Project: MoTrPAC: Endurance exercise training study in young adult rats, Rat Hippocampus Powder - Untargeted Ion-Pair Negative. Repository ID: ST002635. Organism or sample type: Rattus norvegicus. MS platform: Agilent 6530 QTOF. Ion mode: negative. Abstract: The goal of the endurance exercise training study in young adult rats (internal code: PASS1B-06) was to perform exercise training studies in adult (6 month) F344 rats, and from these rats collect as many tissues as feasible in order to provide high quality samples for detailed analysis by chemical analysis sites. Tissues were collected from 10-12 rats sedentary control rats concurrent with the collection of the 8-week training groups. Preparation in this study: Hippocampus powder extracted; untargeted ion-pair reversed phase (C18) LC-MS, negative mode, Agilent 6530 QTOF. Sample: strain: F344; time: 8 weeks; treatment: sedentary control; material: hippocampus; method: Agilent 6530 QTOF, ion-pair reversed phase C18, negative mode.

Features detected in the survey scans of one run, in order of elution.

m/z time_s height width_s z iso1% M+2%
730.877 420 1.0e3 6 - - -
210.911 421 3.0e3 15 - - -
538.026 421 3.0e3 13 - - -
490.929 421 2.3e3 10 - - -
708.003 421 2.1e3 9 - - -
1037.071 421 1.8e3 8 - - -
1149.062 421 1.6e3 8 - - -
933.937 421 1.6e3 7 - - -
602.936 421 1.3e3 6 - - -
596.902 421 1.3e3 9 - - -
611.146 421 1.3e3 27 - - -
1127.084 421 1.2e3 7 - - -
941.039 421 1.2e3 7 - - -
350.109 421 1.0e3 8 - - -
1053.028 421 9.9e2 5 - - -
558.078 422 4.4e3 7 - - -
110.986 422 3.1e3 16 - - -
589.992 422 2.8e3 9 - - -
96.971 422 2.0e3 9 - - -
378.936 422 1.8e3 11 - - -
474.981 422 1.5e3 9 - - -
723.967 422 1.5e3 8 - - -
222.978 422 1.4e3 15 - - -
953.969 422 1.4e3 10 - - -
692.054 422 1.4e3 6 - - -
618.885 422 1.4e3 11 - - -
687.965 422 1.3e3 8 - - -
889.075 422 1.3e3 10 - - -
608.959 422 1.1e3 9 - - -
957.967 422 1.0e3 14 - - -
790.028 422 9.9e2 8 - - -
596.008 423 1.8e3 8 - - -
486.047 423 1.6e3 6 - - -
917.968 423 1.4e3 6 - - -
939.954 423 1.3e3 5 - - -
841.977 423 1.1e3 8 - - -
938.029 423 1.1e3 7 - - -
550.112 424 3.7e3 6 - - -
350.041 424 1.4e3 17 - - -
512.911 424 1.4e3 10 - - -
496.961 424 1.4e3 7 - - -
572.094 425 1.2e3 4 - - -
624.907 425 1.1e3 12 - - -
476.913 425 1.1e3 9 - - -
498.890 426 1.4e3 6 - - -
243.029 426 1.2e3 5 - - -
672.259 427 1.3e3 7 - - -
362.987 427 1.1e3 11 - - -
347.103 428 3.3e3 7 1 32 -
1032.190 428 2.1e3 3 - - -
916.035 428 1.8e3 12 - - -
976.045 428 1.1e3 11 - - -
906.136 429 4.2e3 9 - - -
1010.210 429 4.1e3 5 1 29 23
229.012 429 3.2e3 16 - - -
894.048 429 3.0e3 9 - - -
818.057 429 2.6e3 10 - - -
930.051 429 2.4e3 6 1 31 -
908.071 429 2.4e3 9 1 37 -
914.101 429 2.2e3 9 - - -
328.938 429 1.8e3 16 - - -
856.098 429 1.8e3 10 - - -
1086.137 429 1.7e3 15 - - -
300.051 429 1.5e3 7 - - -
341.005 429 1.3e3 11 - - -
1138.617 429 1.2e3 7 2 80 -
812.042 430 1.9e3 9 1 34 -
809.154 430 1.6e3 9 - - -
1071.634 430 1.6e3 7 2 88 -
543.061 430 1.5e3 10 - - -
270.931 430 1.2e3 10 - - -
1131.238 430 1.1e3 5 - - -
696.010 430 1.1e3 10 - - -
638.026 431 3.9e3 11 1 27 -
1012.630 431 2.8e3 8 1 48 -
601.078 431 2.6e3 9 - - -
652.046 431 2.6e3 8 - - -
820.090 431 1.6e3 13 - - -
832.095 431 1.0e3 7 - - -
576.031 432 3.5e3 11 1 27 -
468.130 432 2.2e3 9 - - -
673.088 432 1.3e3 9 - - -
196.895 432 1.1e3 12 - - -
962.597 432 1.0e3 7 - - -
698.078 433 3.9e3 10 1 30 39
835.118 433 3.0e3 9 1 35 -
612.070 433 2.5e3 10 2 44 -
982.151 433 2.3e3 10 1 64 -
408.011 433 1.4e3 9 - - -
655.995 433 1.2e3 14 - - -
798.026 433 1.2e3 10 - - -
951.607 433 9.9e2 6 - - -
665.110 434 4.1e3 10 1 23 -
1015.638 434 4.1e3 8 2 65 -
726.041 434 2.5e3 13 1 33 -
954.613 434 2.3e3 8 2 73 -
1013.135 434 2.2e3 8 - - -
1064.626 434 2.1e3 9 1 50 -
601.581 434 1.6e3 7 - - -
1131.611 434 1.4e3 9 2 70 -
660.008 434 1.3e3 9 - - -
196.028 434 1.3e3 7 - - -
319.044 434 1.3e3 11 - - -
747.080 435 4.4e3 12 1 44 -
952.131 435 1.8e3 8 - - -
766.085 435 1.5e3 10 - - -
802.024 435 1.5e3 13 - - -
578.023 435 1.4e3 14 - - -
826.107 435 1.4e3 8 - - -
674.335 435 1.2e3 9 - - -
880.033 435 1.1e3 15 1 71 -
603.048 436 1.5e3 12 - - -
804.043 436 1.4e3 17 - - -
902.090 436 1.1e3 11 - - -
924.067 436 9.8e2 13 - - -
116.929 437 4.0e3 31 - - -
726.099 437 3.1e3 12 - - -
508.109 437 2.2e3 7 - - -
1155.184 437 1.3e3 6 2 93 -
1177.153 437 1.1e3 6 2 103 -
1108.109 437 1.1e3 7 - - -
1127.093 438 2.6e3 8 1 41 -
629.128 438 1.4e3 10 - - -
421.969 438 1.3e3 9 - - -
1083.122 438 1.3e3 8 - - -
566.106 438 1.3e3 10 - - -
823.629 438 1.3e3 5 - - -
1078.085 438 1.1e3 8 - - -
61.989 439 3.8e3 9 - - -
1105.108 439 2.5e3 9 1 53 35
1029.115 439 2.5e3 9 1 45 -
1023.102 439 2.3e3 7 - - -
1042.084 439 1.4e3 7 - - -
502.016 439 1.3e3 11 - - -
119.947 439 1.2e3 16 - - -
960.079 439 1.1e3 8 1 54 -
442.004 439 1.1e3 10 - - -
604.055 440 3.1e3 6 - - -
519.053 440 2.6e3 6 - - -
404.048 440 1.8e3 11 - - -
1064.070 440 1.5e3 8 - - -
667.078 440 1.5e3 10 - - -
1141.109 440 1.2e3 9 - - -
456.026 440 1.2e3 6 - - -
984.005 440 1.2e3 9 - - -
420.017 441 1.8e3 8 - - -
966.096 441 1.8e3 10 1 48 -
982.035 441 1.4e3 7 - - -
358.947 441 1.3e3 11 - - -
346.297 441 1.2e3 15 - - -
426.030 442 2.2e3 11 - - -
508.031 442 1.6e3 9 - - -
173.010 442 1.5e3 6 - - -
200.954 442 1.4e3 4 - - -
602.997 442 1.3e3 9 - - -
407.022 442 1.2e3 7 - - -
520.994 442 1.1e3 12 - - -
626.035 442 1.1e3 5 - - -
527.010 442 1.1e3 14 - - -
639.014 442 9.9e2 6 - - -
505.000 443 2.5e3 10 - - -
381.011 443 1.8e3 14 - - -
344.028 443 1.4e3 11 - - -
145.015 443 1.2e3 7 - - -
463.012 444 2.4e3 12 - - -
1052.957 444 1.1e3 10 - - -
545.014 444 1.0e3 8 - - -
422.999 445 3.2e3 7 - - -
217.003 445 1.5e3 15 - - -
132.924 446 1.6e3 13 - - -
387.025 446 1.1e3 22 - - -
511.020 447 1.9e3 25 - - -
700.117 447 1.8e3 6 - - -
572.987 447 1.2e3 5 - - -
496.995 448 1.5e3 5 - - -
558.076 448 1.1e3 13 - - -
115.921 448 1.0e3 35 - - -
552.063 449 2.0e3 9 - - -
187.982 449 1.8e3 9 - - -
600.971 449 1.7e3 13 - - -
574.043 449 1.5e3 10 - - -
465.002 449 1.1e3 4 - - -
481.008 450 3.7e3 8 - - -
459.029 450 3.1e3 7 - - -
103.004 450 2.6e3 8 - - -
1024.006 450 2.4e3 8 - - -
601.106 450 1.5e3 6 - - -
892.119 450 1.2e3 9 - - -
355.003 450 1.2e3 8 - - -
476.098 451 1.3e3 4 - - -
502.990 451 1.3e3 8 - - -
490.990 451 1.2e3 18 - - -
580.127 452 2.2e3 7 - - -
489.040 452 1.7e3 14 - - -
281.082 452 1.7e3 7 - - -
342.075 452 1.4e3 6 - - -
733.005 452 1.3e3 5 - - -
602.109 452 1.3e3 8 - - -
484.084 452 1.2e3 8 - - -
437.006 452 1.2e3 7 - - -
550.113 452 1.1e3 6 - - -
584.989 452 1.1e3 6 - - -
572.093 453 1.1e3 9 - - -
87.009 453 1.1e3 12 - - -
350.109 454 2.7e3 9 - - -
432.114 454 1.4e3 5 - - -
458.985 454 1.1e3 6 - - -
497.001 455 1.4e3 10 - - -
372.170 455 1.1e3 19 - - -
221.030 456 1.5e3 8 - - -
454.174 456 1.1e3 17 - - -
622.985 458 1.0e3 15 - - -
505.001 459 2.3e3 14 - - -
587.000 459 1.8e3 13 - - -
456.995 459 1.0e3 13 - - -
130.945 460 4.4e3 12 - - -
630.101 460 2.0e3 7 - - -
652.080 460 1.8e3 4 - - -
498.984 460 1.2e3 15 - - -
141.017 460 1.2e3 5 - - -
580.986 460 1.2e3 15 - - -
644.097 460 1.1e3 5 - - -
622.121 460 1.1e3 7 - - -
598.954 460 1.0e3 9 - - -
608.116 461 4.2e3 7 - - -
482.081 461 3.0e3 7 - - -
476.067 461 2.5e3 6 - - -
59.015 461 2.2e3 7 - - -
498.053 461 2.2e3 9 - - -
478.021 461 2.1e3 4 - - -
726.101 461 2.1e3 7 - - -
214.182 461 1.9e3 7 - - -
511.226 461 1.7e3 7 - - -
494.199 461 1.4e3 5 - - -
580.053 461 1.3e3 8 - - -
651.030 461 1.2e3 5 - - -
555.034 461 1.2e3 10 - - -
1008.119 461 1.0e3 6 - - -
912.104 461 1.0e3 6 - - -
682.136 462 4.0e3 5 1 31 -
779.184 462 1.8e3 6 - - -
757.202 462 1.3e3 6 - - -
522.968 462 1.1e3 28 - - -
546.986 462 1.1e3 10 - - -
602.998 463 2.4e3 10 - - -
303.032 463 2.3e3 8 - - -
964.101 463 1.7e3 7 - - -
986.127 463 1.5e3 11 - - -
496.191 463 1.4e3 7 - - -
356.992 463 1.0e3 8 - - -
890.125 463 9.9e2 9 - - -
607.025 464 3.0e3 7 1 22 40
438.994 464 2.7e3 8 - - -
489.038 464 2.5e3 10 - - -
520.996 464 2.3e3 9 1 24 -
682.090 464 2.2e3 9 - - -
920.137 464 1.9e3 7 - - -
889.038 464 1.7e3 6 - - -
942.120 464 1.6e3 6 - - -
428.058 464 1.2e3 8 - - -
429.022 465 3.4e3 8 - - -
363.010 465 3.4e3 8 - - -
527.012 465 2.3e3 10 - - -
823.044 465 2.1e3 6 - - -
639.003 465 1.7e3 8 - - -
867.054 465 1.6e3 7 - - -
563.061 465 1.6e3 8 - - -
423.025 465 1.4e3 8 - - -
467.053 465 1.4e3 14 - - -
358.946 465 1.4e3 11 - - -
478.950 465 1.3e3 12 - - -
78.960 465 1.2e3 11 - - -
617.021 465 1.1e3 7 - - -
629.009 465 1.1e3 6 - - -
600.178 465 1.1e3 7 - - -
268.916 466 3.7e3 12 - - -
1037.932 466 3.6e3 6 1 46 -
451.002 466 3.0e3 8 - - -
445.010 466 2.8e3 10 - - -
548.097 466 2.8e3 7 - - -
801.064 466 2.7e3 5 1 28 -
711.030 466 2.3e3 5 - - -
1062.019 466 2.3e3 11 - - -
570.078 466 1.9e3 6 - - -
1089.989 466 1.9e3 7 - - -
966.000 466 1.5e3 8 - - -
96.970 466 1.4e3 7 - - -
417.011 466 1.3e3 4 - - -
548.975 466 1.2e3 9 - - -
805.989 466 9.9e2 16 - - -
733.015 467 1.5e3 5 - - -
620.997 467 1.1e3 4 - - -
168.991 468 1.4e3 11 - - -
797.019 470 1.8e3 8 - - -
887.052 470 1.2e3 9 - - -
536.992 470 1.2e3 8 - - -
702.135 471 2.8e3 6 1 27 -
775.038 471 2.2e3 7 - - -
627.067 471 2.2e3 7 - - -
627.020 471 2.0e3 5 - - -
1121.048 471 1.7e3 8 1 55 -
560.199 471 1.6e3 7 - - -
865.068 471 1.5e3 7 - - -
967.021 471 1.2e3 8 - - -
420.999 472 4.3e3 7 - - -
553.046 472 2.7e3 6 - - -
1185.058 472 2.1e3 6 1 56 -
1135.018 472 1.5e3 7 - - -
471.040 472 1.5e3 7 - - -
511.039 472 1.4e3 5 - - -
599.985 472 1.4e3 9 - - -
907.096 472 1.3e3 4 - - -
481.019 472 1.2e3 8 - - -
1099.075 472 1.1e3 7 - - -
634.963 472 1.1e3 6 - - -
1189.104 472 1.0e3 6 - - -
861.026 473 4.1e3 8 1 25 -
691.028 473 3.7e3 7 1 22 -
429.988 473 2.4e3 7 - - -
1163.080 473 2.2e3 6 1 42 -
1031.025 473 2.1e3 7 - - -
1009.048 473 2.1e3 7 1 68 -
789.004 473 2.0e3 7 - - -
509.017 473 1.8e3 8 - - -
685.014 473 1.7e3 5 - - -
706.991 473 1.6e3 8 - - -
690.020 473 1.4e3 8 - - -
442.988 473 1.3e3 5 - - -
873.986 473 1.2e3 5 - - -
1143.036 473 1.2e3 7 1 65 -
1049.028 473 1.1e3 6 1 65 -
465.025 473 1.0e3 4 - - -
556.018 473 9.8e2 8 - - -
754.025 474 4.3e3 6 1 23 17
427.014 474 2.7e3 7 - - -
1113.040 474 2.2e3 6 - - -
767.022 474 2.2e3 7 - - -
405.031 474 2.1e3 7 - - -
1037.040 474 1.4e3 7 1 48 -
748.004 474 1.3e3 7 - - -
769.989 474 1.3e3 7 - - -
520.976 474 1.2e3 6 - - -
1091.053 474 1.1e3 4 - - -
745.030 474 1.0e3 5 - - -
1053.006 474 1.0e3 7 - - -
1116.002 474 1.0e3 8 - - -
1100.048 475 2.5e3 6 - - -
503.000 475 2.0e3 7 - - -
524.982 475 1.7e3 7 - - -
492.984 475 1.7e3 7 - - -
438.970 475 1.3e3 6 - - -
486.969 475 1.3e3 6 - - -
700.153 476 1.1e3 7 - - -
1032.032 478 2.1e3 8 - - -
1056.041 479 4.5e3 4 1 52 -
1071.053 479 4.4e3 6 1 45 -
1034.061 479 4.1e3 6 - - -
1078.021 479 2.8e3 4 - - -
431.988 479 2.3e3 7 - - -
709.020 479 2.0e3 4 - - -
1094.027 479 1.8e3 6 - - -
758.056 479 1.7e3 4 - - -
1019.049 479 1.7e3 5 - - -
923.985 479 1.0e3 10 - - -
1109.000 479 1.0e3 7 - - -
1049.071 480 4.5e3 6 1 40 -
817.002 480 4.3e3 7 - - -
517.002 480 2.9e3 7 - - -
717.019 480 2.9e3 7 - - -
532.010 480 2.8e3 9 - - -
1043.061 480 2.3e3 7 1 49 -
422.924 480 2.0e3 6 - - -
1076.566 480 1.4e3 6 - - -
410.009 480 1.4e3 6 - - -
1087.020 480 1.4e3 7 - - -
895.045 480 1.2e3 5 - - -
970.058 480 1.1e3 6 - - -
1051.873 480 1.1e3 7 - - -
801.990 480 1.1e3 7 - - -
1083.059 480 1.0e3 6 - - -
607.027 481 4.1e3 7 1 39 -
980.952 481 4.0e3 7 1 31 -
754.009 481 3.1e3 5 - - -
348.063 481 2.4e3 7 - - -
1084.068 481 2.4e3 6 - - -
1065.045 481 2.2e3 7 - - -
1092.084 481 2.1e3 5 - - -
782.065 481 2.0e3 7 - - -
1080.587 481 1.9e3 5 1 66 -
810.982 481 1.7e3 7 - - -
697.081 481 1.7e3 5 - - -
446.934 481 1.5e3 7 - - -
1088.590 481 1.4e3 5 - - -
1066.068 481 1.3e3 7 - - -
992.037 481 1.3e3 6 - - -
939.006 481 1.2e3 6 - - -
1155.017 481 1.1e3 5 - - -
933.233 481 1.0e3 7 - - -
1178.011 481 1.0e3 7 - - -
797.075 482 2.9e3 7 - - -
